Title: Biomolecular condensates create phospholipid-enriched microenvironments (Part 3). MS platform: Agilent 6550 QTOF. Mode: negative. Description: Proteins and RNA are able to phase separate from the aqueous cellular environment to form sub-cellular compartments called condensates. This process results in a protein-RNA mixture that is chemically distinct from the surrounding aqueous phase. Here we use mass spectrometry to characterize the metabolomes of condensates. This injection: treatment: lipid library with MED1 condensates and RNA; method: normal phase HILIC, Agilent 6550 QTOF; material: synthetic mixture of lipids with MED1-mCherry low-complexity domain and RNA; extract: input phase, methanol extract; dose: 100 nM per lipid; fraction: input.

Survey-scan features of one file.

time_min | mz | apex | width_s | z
8.39 | 190.036 | 1.1e6 | 6 | 1
8.39 | 172.025 | 4.5e4 | 7 | -
8.42 | 411.031 | 4.7e4 | 23 | -
8.45 | 389.051 | 2.9e6 | 16 | 1
8.45 | 288.003 | 6.6e4 | 10 | 1
8.47 | 449.017 | 4.7e4 | 17 | 1
8.47 | 370.055 | 4.5e4 | 11 | 1
8.49 | 117.019 | 1.0e5 | 45 | -
8.49 | 467.027 | 6.9e4 | 15 | 1
8.50 | 176.935 | 2.2e5 | 47 | 1
8.52 | 174.938 | 2.8e6 | 47 | -
8.52 | 194.927 | 3.5e5 | 11 | -
8.52 | 175.938 | 1.6e5 | 47 | -
8.54 | 96.960 | 3.8e6 | 28 | -
8.55 | 196.976 | 1.7e5 | 9 | 1
8.55 | 216.910 | 5.3e4 | 23 | -
8.55 | 417.072 | 4.3e4 | 164 | -
8.59 | 329.029 | 9.7e4 | 10 | -
8.60 | 98.957 | 1.5e5 | 34 | -
8.60 | 270.925 | 8.7e4 | 22 | 1
8.60 | 227.202 | 7.1e4 | 162 | -
8.62 | 231.062 | 5.2e4 | 11 | -
8.72 | 360.036 | 3.4e6 | 12 | 1
8.72 | 438.013 | 1.0e5 | 12 | 1
8.72 | 420.002 | 7.6e4 | 12 | 1
8.75 | 133.015 | 5.2e5 | 11 | 1
8.75 | 249.026 | 5.2e5 | 9 | 1
8.75 | 361.994 | 1.7e5 | 13 | 1
8.77 | 525.142 | 4.5e4 | 10 | -
8.78 | 262.069 | 8.2e6 | 14 | 1
8.78 | 218.078 | 3.1e5 | 16 | 1
8.78 | 340.045 | 9.4e4 | 15 | -
8.78 | 187.072 | 6.0e4 | 17 | -
8.80 | 322.034 | 8.3e4 | 15 | -
8.88 | 132.031 | 5.9e5 | 15 | -
8.88 | 88.040 | 4.2e4 | 14 | -
8.92 | 203.067 | 1.4e5 | 14 | -
8.98 | 352.997 | 3.7e5 | 13 | 1
8.98 | 356.993 | 1.4e5 | 12 | -
8.98 | 131.035 | 6.6e4 | 38 | -
9.00 | 229.047 | 6.6e4 | 9 | 1
9.03 | 145.044 | 5.0e4 | 8 | -
9.10 | 252.915 | 2.7e5 | 52 | -
9.10 | 194.906 | 1.3e5 | 64 | -
9.12 | 347.004 | 1.5e6 | 11 | 1
9.12 | 172.999 | 2.0e5 | 12 | 2
9.12 | 350.998 | 9.5e4 | 12 | -
9.12 | 173.997 | 9.0e4 | 12 | 2
9.12 | 695.013 | 6.8e4 | 9 | 1
9.12 | 368.989 | 6.2e4 | 14 | -
9.15 | 335.048 | 4.6e5 | 24 | 1
9.15 | 351.049 | 4.7e4 | 22 | -
9.18 | 315.041 | 4.3e5 | 25 | 1
9.18 | 343.995 | 1.8e5 | 23 | -
9.18 | 340.001 | 1.6e5 | 22 | 1
9.18 | 542.950 | 5.2e4 | 16 | 1
9.21 | 291.084 | 5.5e6 | 29 | -
9.21 | 293.088 | 1.1e5 | 27 | 1
9.21 | 336.898 | 4.6e4 | 11 | -
9.23 | 319.115 | 7.5e5 | 14 | 1
9.23 | 292.892 | 3.0e5 | 48 | -
9.23 | 243.087 | 2.4e5 | 8 | 1
9.23 | 172.958 | 2.1e5 | 106 | -
9.23 | 233.925 | 1.0e5 | 92 | -
9.23 | 370.868 | 8.5e4 | 9 | 1
9.23 | 483.135 | 7.9e4 | 8 | 1
9.23 | 252.015 | 5.7e4 | 65 | -
9.23 | 311.901 | 4.7e4 | 47 | -
9.25 | 59.014 | 1.8e6 | 231 | -
9.25 | 232.925 | 6.2e5 | 91 | -
9.25 | 309.171 | 5.3e5 | 35 | 1
9.25 | 310.902 | 2.4e5 | 47 | -
9.25 | 283.264 | 2.2e5 | 272 | 1
9.25 | 233.155 | 2.1e5 | 186 | -
9.25 | 293.176 | 2.0e5 | 31 | 1
9.25 | 292.946 | 1.5e5 | 86 | 1
9.25 | 157.062 | 1.5e5 | 8 | 1
9.25 | 170.082 | 1.4e5 | 11 | -
9.25 | 116.928 | 1.3e5 | 54 | -
9.25 | 330.094 | 1.3e5 | 11 | 1
9.25 | 174.041 | 1.3e5 | 31 | -
9.25 | 115.921 | 1.3e5 | 173 | -
9.25 | 246.940 | 1.2e5 | 68 | -
9.25 | 234.922 | 9.7e4 | 89 | -
9.25 | 323.187 | 8.8e4 | 82 | 1
9.25 | 185.082 | 8.4e4 | 84 | -
9.25 | 405.158 | 6.6e4 | 11 | 1
9.25 | 293.891 | 6.1e4 | 48 | -
9.25 | 208.935 | 5.8e4 | 6 | -
9.25 | 277.181 | 5.7e4 | 103 | 1
9.25 | 331.026 | 5.6e4 | 8 | 1
9.25 | 344.040 | 5.3e4 | 63 | -
9.25 | 99.009 | 5.3e4 | 133 | -
9.25 | 351.220 | 5.1e4 | 83 | -
9.25 | 294.890 | 4.8e4 | 49 | -
9.26 | 223.134 | 3.0e5 | 152 | 1
9.26 | 155.002 | 2.6e5 | 178 | 1
9.26 | 241.144 | 1.1e5 | 165 | 1
9.26 | 130.945 | 8.9e4 | 116 | -
9.26 | 239.129 | 6.4e4 | 166 | -
9.26 | 379.252 | 6.2e4 | 88 | -
9.26 | 100.934 | 5.4e4 | 117 | -
9.26 | 132.924 | 4.6e4 | 156 | -
9.26 | 61.988 | 4.4e4 | 67 | -
9.26 | 193.087 | 4.2e4 | 169 | -
9.33 | 289.115 | 7.2e4 | 13 | -
9.33 | 351.998 | 6.8e4 | 12 | -
9.35 | 327.081 | 9.9e4 | 26 | -
9.38 | 403.067 | 7.1e5 | 17 | 1
9.38 | 383.076 | 2.4e5 | 26 | 1
9.38 | 365.064 | 5.3e4 | 26 | -
9.40 | 405.025 | 3.8e5 | 25 | 1
9.40 | 653.108 | 5.5e4 | 12 | -
9.41 | 305.102 | 2.4e7 | 29 | 1
9.41 | 611.205 | 5.4e5 | 13 | 1
9.41 | 633.186 | 1.3e5 | 11 | 1
9.43 | 273.073 | 2.8e5 | 27 | 1
9.43 | 191.020 | 1.6e5 | 10 | -
9.49 | 589.160 | 6.6e4 | 10 | -
9.54 | 261.074 | 7.8e6 | 13 | 1
9.54 | 359.040 | 2.0e5 | 14 | 1
9.54 | 339.049 | 8.0e4 | 14 | -
9.54 | 321.038 | 5.0e4 | 12 | -
9.58 | 360.999 | 6.2e4 | 15 | -
9.58 | 203.067 | 5.6e4 | 23 | -
9.61 | 344.000 | 4.5e4 | 18 | -
9.64 | 389.050 | 1.7e5 | 11 | -
9.64 | 605.156 | 6.3e4 | 9 | -
9.66 | 145.039 | 1.1e5 | 11 | -
9.66 | 292.892 | 9.7e4 | 14 | -
9.66 | 391.010 | 5.3e4 | 11 | -
9.66 | 313.064 | 4.4e4 | 11 | -
9.68 | 292.088 | 9.1e5 | 11 | -
9.68 | 369.060 | 5.3e4 | 12 | -
9.73 | 604.177 | 8.1e4 | 13 | -
9.78 | 388.066 | 2.5e5 | 14 | -
9.79 | 290.101 | 1.9e7 | 12 | -
9.79 | 581.206 | 3.7e5 | 9 | 1
9.79 | 603.187 | 1.5e5 | 10 | -
9.79 | 390.025 | 1.3e5 | 13 | -
9.79 | 368.076 | 1.1e5 | 13 | -
9.79 | 246.109 | 6.4e4 | 12 | -
9.79 | 312.081 | 4.3e4 | 15 | -
9.86 | 215.068 | 1.5e6 | 11 | 1
9.86 | 634.126 | 5.4e4 | 7 | -
9.88 | 314.994 | 5.9e4 | 12 | -
9.89 | 343.021 | 1.0e5 | 9 | -
9.89 | 635.114 | 4.9e4 | 8 | -
9.93 | 344.005 | 1.1e5 | 12 | 1
9.96 | 307.080 | 2.9e6 | 9 | 1
9.96 | 405.070 | 1.8e5 | 11 | 1
9.96 | 233.078 | 1.3e5 | 9 | -
9.96 | 157.098 | 1.1e5 | 10 | -
9.96 | 201.088 | 7.3e4 | 10 | -
9.96 | 385.055 | 6.8e4 | 10 | -
9.96 | 98.965 | 5.2e4 | 11 | -
9.97 | 176.943 | 1.3e5 | 11 | -
10.01 | 319.114 | 1.3e5 | 17 | 1
10.01 | 292.892 | 1.1e5 | 14 | -
10.01 | 310.902 | 7.8e4 | 14 | -
10.06 | 194.906 | 8.4e4 | 19 | -
10.12 | 313.064 | 5.7e4 | 15 | -
10.14 | 351.050 | 1.8e5 | 15 | 1
10.14 | 369.060 | 1.6e5 | 14 | 1
10.14 | 333.039 | 4.2e4 | 13 | -
10.16 | 389.051 | 3.1e5 | 12 | 1
10.16 | 391.009 | 2.1e5 | 13 | 1
10.24 | 238.892 | 1.1e5 | 22 | -
10.29 | 605.146 | 6.5e5 | 9 | 1
10.29 | 313.054 | 3.5e5 | 8 | 1
10.31 | 292.156 | 3.6e5 | 23 | -
10.31 | 919.207 | 8.2e4 | 8 | 1
10.40 | 115.921 | 5.8e4 | 6 | -
10.54 | 329.030 | 1.7e5 | 13 | -
10.55 | 164.012 | 8.4e4 | 12 | -
10.57 | 291.087 | 2.5e7 | 424 | -
10.57 | 621.121 | 3.2e5 | 13 | 1
10.57 | 951.158 | 9.7e4 | 9 | -
10.59 | 913.213 | 5.9e5 | 13 | 1
10.74 | 605.156 | 3.0e5 | 9 | 1
10.77 | 292.088 | 8.5e6 | 47 | 1
10.79 | 247.094 | 1.9e5 | 46 | -
10.82 | 145.039 | 6.2e5 | 11 | -
10.82 | 123.044 | 1.4e5 | 9 | -
10.84 | 145.541 | 8.1e4 | 10 | -
10.93 | 329.030 | 1.5e5 | 6 | -
10.95 | 233.079 | 5.3e5 | 6 | 1
10.95 | 215.068 | 4.2e5 | 6 | -
10.98 | 123.969 | 1.2e5 | 25 | -
10.98 | 124.967 | 7.5e4 | 25 | -
11.00 | 122.970 | 2.3e6 | 24 | -
11.02 | 320.881 | 7.8e4 | 16 | -
11.02 | 176.949 | 5.5e4 | 64 | -
11.03 | 174.953 | 4.7e4 | 65 | -
11.05 | 180.941 | 2.0e5 | 25 | -
11.05 | 262.910 | 4.5e4 | 15 | -
11.07 | 98.972 | 1.5e5 | 38 | -
11.08 | 240.908 | 7.8e4 | 23 | -
11.12 | 100.968 | 7.8e4 | 30 | -
11.12 | 178.945 | 6.2e4 | 42 | -
11.18 | 286.911 | 4.8e4 | 27 | -
11.21 | 238.912 | 5.0e4 | 30 | -
11.25 | 284.915 | 1.2e5 | 30 | -
11.28 | 342.886 | 4.2e4 | 28 | -
11.38 | 144.975 | 5.4e4 | 48 | -
11.46 | 415.063 | 5.0e4 | 55 | -
11.48 | 117.019 | 4.4e4 | 172 | -
11.50 | 142.980 | 4.2e4 | 52 | -
11.55 | 606.158 | 4.7e4 | 142 | -
11.61 | 204.942 | 6.4e4 | 51 | -
11.70 | 216.962 | 5.1e4 | 87 | -
11.74 | 283.264 | 5.2e4 | 269 | -
11.78 | 202.946 | 2.4e5 | 86 | -
11.78 | 255.233 | 5.9e4 | 511 | -
11.78 | 201.949 | 5.1e4 | 96 | -
11.81 | 389.050 | 6.6e4 | 63 | -
11.96 | 289.280 | 4.5e4 | 8 | -
12.06 | 175.073 | 2.6e5 | 10 | -
12.06 | 157.062 | 8.8e4 | 10 | -
12.24 | 248.973 | 1.9e5 | 398 | -
12.36 | 391.009 | 1.2e5 | 241 | -
12.77 | 292.156 | 2.1e5 | 6 | -
12.80 | 369.060 | 1.4e5 | 303 | 1
12.94 | 351.050 | 1.7e5 | 292 | 1
13.48 | 333.039 | 4.6e4 | 273 | -
13.78 | 289.274 | 5.2e4 | 24 | -
14.42 | 292.156 | 2.3e5 | 21 | -
14.77 | 473.034 | 6.4e4 | 266 | -
15.05 | 289.291 | 5.2e4 | 7 | -
15.32 | 389.050 | 7.6e4 | 257 | -
15.83 | 292.156 | 2.4e5 | 65 | -
15.90 | 491.045 | 4.1e4 | 221 | -
15.91 | 315.042 | 3.0e5 | 261 | -
16.01 | 292.156 | 2.4e5 | 5 | -
16.18 | 194.906 | 6.7e4 | 241 | -
16.28 | 605.155 | 5.0e4 | 40 | -
16.48 | 380.906 | 5.2e4 | 150 | -
16.49 | 289.276 | 5.6e4 | 15 | -
16.64 | 336.899 | 6.5e4 | 173 | -
16.69 | 273.073 | 1.0e5 | 347 | -
16.69 | 258.921 | 4.9e4 | 175 | -
16.71 | 350.914 | 5.2e4 | 165 | -
16.86 | 262.069 | 6.2e4 | 316 | -
16.97 | 305.100 | 6.4e6 | 103 | 1
17.07 | 290.100 | 1.8e5 | 38 | -
17.17 | 319.115 | 1.6e5 | 31 | 1
17.19 | 342.000 | 2.3e5 | 17 | 1
17.20 | 343.995 | 4.1e6 | 17 | 1
17.25 | 171.067 | 2.3e5 | 34 | -
17.32 | 483.136 | 9.0e4 | 16 | 1
17.32 | 208.935 | 5.6e4 | 16 | -
17.34 | 117.019 | 2.2e5 | 19 | 1
17.35 | 61.988 | 7.2e4 | 20 | -
18.01 | 176.984 | 4.4e4 | 130 | -
18.03 | 113.022 | 4.3e4 | 113 | -
18.06 | 305.023 | 4.3e5 | 64 | -
18.06 | 357.029 | 8.9e4 | 125 | -
18.06 | 439.032 | 4.9e4 | 85 | -
18.08 | 469.029 | 7.1e4 | 50 | 1
18.10 | 223.020 | 5.5e5 | 76 | 1
18.11 | 141.017 | 6.5e6 | 95 | 1
18.11 | 387.026 | 2.0e5 | 56 | 1
18.11 | 306.026 | 4.1e4 | 64 | -
18.25 | 143.022 | 5.7e4 | 95 | -
18.33 | 335.047 | 1.5e5 | 193 | -
18.94 | 169.018 | 9.9e4 | 476 | -
18.96 | 117.019 | 2.5e5 | 24 | 1
18.96 | 61.988 | 6.7e4 | 27 | -
18.96 | 103.004 | 4.9e4 | 24 | -
19.01 | 174.956 | 5.4e4 | 81 | -
19.02 | 186.974 | 3.9e5 | 154 | -
19.04 | 200.989 | 9.1e4 | 152 | -
19.04 | 188.973 | 4.1e4 | 162 | -
19.06 | 172.958 | 5.1e5 | 96 | -
19.06 | 483.136 | 1.1e5 | 25 | 1
19.06 | 154.949 | 9.7e4 | 176 | -
19.06 | 208.935 | 6.5e4 | 21 | -
19.06 | 187.974 | 4.3e4 | 151 | -
19.07 | 173.958 | 5.6e4 | 92 | -
19.09 | 76.970 | 5.0e4 | 167 | -
19.11 | 155.002 | 3.6e5 | 560 | 1
19.11 | 108.996 | 2.0e5 | 170 | -
19.11 | 232.979 | 4.9e4 | 86 | -
19.12 | 171.067 | 2.8e5 | 45 | 1
19.14 | 94.981 | 2.5e5 | 180 | -
19.16 | 123.012 | 4.7e4 | 186 | -
19.17 | 405.159 | 4.9e4 | 53 | -
19.22 | 315.042 | 3.7e5 | 322 | -
19.25 | 319.115 | 2.2e5 | 315 | -
19.27 | 316.045 | 4.4e4 | 321 | -
19.29 | 313.065 | 2.7e5 | 214 | -
19.34 | 327.081 | 7.1e4 | 211 | -
19.52 | 145.039 | 2.9e5 | 143 | -
19.55 | 123.044 | 5.4e4 | 143 | -
19.62 | 262.068 | 5.8e4 | 155 | -
20.20 | 291.086 | 2.1e7 | 209 | 1
20.28 | 293.089 | 4.9e5 | 196 | -
20.36 | 247.094 | 7.1e4 | 198 | -
20.83 | 294.091 | 4.8e4 | 187 | -
21.97 | 343.996 | 1.4e6 | 185 | 1
21.98 | 342.000 | 8.8e4 | 190 | -
22.73 | 286.954 | 4.1e4 | 234 | -
22.81 | 292.892 | 1.0e5 | 245 | -
22.81 | 292.946 | 4.9e4 | 221 | -
22.83 | 272.937 | 1.6e5 | 228 | -
22.86 | 364.930 | 8.5e4 | 206 | -
22.86 | 587.856 | 6.9e4 | 132 | -
22.86 | 544.847 | 4.5e4 | 143 | -
22.88 | 483.883 | 1.5e5 | 131 | -
22.88 | 260.919 | 4.4e4 | 234 | -
22.89 | 335.902 | 9.0e4 | 210 | -
22.89 | 310.902 | 7.8e4 | 239 | -
22.91 | 232.925 | 2.5e5 | 261 | -
22.91 | 484.880 | 2.3e5 | 129 | -
22.91 | 379.909 | 1.9e5 | 159 | -
22.91 | 349.918 | 9.5e4 | 201 | -
22.91 | 439.876 | 6.3e4 | 148 | -
22.93 | 258.922 | 2.3e5 | 221 | -
22.93 | 246.940 | 1.1e5 | 293 | -
22.93 | 276.932 | 5.7e4 | 216 | -
22.93 | 316.944 | 5.3e4 | 158 | -
22.93 | 486.878 | 5.1e4 | 132 | -
22.94 | 336.899 | 3.6e5 | 214 | 1
22.94 | 381.906 | 1.1e5 | 150 | -
22.94 | 351.914 | 9.8e4 | 197 | -
22.94 | 257.925 | 5.6e4 | 220 | -
22.94 | 233.925 | 4.2e4 | 244 | -
22.96 | 440.873 | 1.4e5 | 161 | 1
22.96 | 588.854 | 8.5e4 | 127 | 1
22.96 | 485.880 | 8.5e4 | 127 | -
22.96 | 393.925 | 8.3e4 | 128 | -
22.98 | 394.921 | 1.7e5 | 137 | 1
22.98 | 382.904 | 6.9e4 | 155 | -
22.98 | 498.895 | 5.6e4 | 99 | -
22.99 | 380.906 | 3.9e5 | 157 | -
22.99 | 350.914 | 3.9e5 | 204 | -
22.99 | 352.912 | 6.7e4 | 190 | -
23.01 | 259.921 | 4.7e4 | 217 | -
23.03 | 340.000 | 5.7e4 | 143 | -
23.23 | 302.929 | 6.7e4 | 159 | -
23.27 | 505.060 | 5.1e4 | 221 | -
23.39 | 487.050 | 7.3e4 | 236 | -
23.59 | 305.100 | 1.6e7 | 324 | 1
23.61 | 290.100 | 2.5e5 | 341 | -
23.70 | 273.073 | 1.4e5 | 341 | -
23.80 | 611.205 | 8.5e4 | 112 | 1
24.05 | 194.906 | 5.5e4 | 353 | -
24.56 | 138.988 | 6.7e4 | 439 | -
24.68 | 291.085 | 1.2e7 | 96 | 1
25.16 | 153.004 | 7.1e4 | 199 | -
25.61 | 141.017 | 5.4e5 | 55 | 1
25.92 | 156.991 | 5.8e5 | 6 | 1
25.92 | 251.093 | 4.7e4 | 16 | 1
25.94 | 329.039 | 1.6e5 | 7 | 1
25.94 | 343.054 | 9.4e4 | 7 | -
25.94 | 366.995 | 4.3e4 | 5 | -
26.45 | 233.079 | 4.8e4 | 41 | -
26.53 | 233.081 | 4.5e4 | 11 | -
